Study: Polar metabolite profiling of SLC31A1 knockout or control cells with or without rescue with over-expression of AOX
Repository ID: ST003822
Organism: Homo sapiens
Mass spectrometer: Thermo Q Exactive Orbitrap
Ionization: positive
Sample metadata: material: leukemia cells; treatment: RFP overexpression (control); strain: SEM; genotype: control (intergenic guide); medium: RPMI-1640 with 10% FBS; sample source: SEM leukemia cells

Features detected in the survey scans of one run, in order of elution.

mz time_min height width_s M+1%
182.190 0.94 1.1e5 56 17
177.112 1.23 2.1e4 73 -
884.537 1.46 2.9e5 8 -
385.273 1.46 2.5e5 8 23
862.551 1.46 8.7e4 6 -
885.541 1.49 2.9e5 9 90
577.517 1.49 2.8e5 8 43
339.288 1.49 2.1e5 9 -
816.569 1.49 1.8e5 6 -
909.541 1.49 1.6e5 9 57
860.535 1.49 1.0e5 11 -
864.564 1.49 9.2e4 8 -
834.524 1.49 7.2e4 5 -
605.549 1.51 2.3e5 9 37
943.412 1.51 2.1e5 9 -
932.618 1.51 1.8e5 6 48
930.604 1.51 1.8e5 10 -
100.509 1.51 1.6e5 7 -
928.586 1.51 1.4e5 6 -
810.521 1.51 1.1e5 15 -
577.308 1.51 8.9e4 8 -
863.557 1.51 8.8e4 8 -
676.295 1.53 3.4e5 7 -
721.502 1.53 3.3e5 6 -
722.506 1.53 3.0e5 9 -
672.270 1.53 2.9e5 9 -
901.339 1.53 2.6e5 6 43
625.515 1.53 2.5e5 12 45
603.534 1.53 2.5e5 7 34
876.553 1.53 2.2e5 12 62
520.509 1.53 2.2e5 10 -
81.504 1.53 2.0e5 16 -
878.563 1.53 1.9e5 9 61
774.535 1.53 1.8e5 15 58
87.062 1.53 1.8e5 9 -
84.395 1.53 1.6e5 15 -
536.505 1.53 1.6e5 9 -
637.301 1.53 1.6e5 12 -
87.622 1.53 1.5e5 9 -
646.253 1.53 1.5e5 6 -
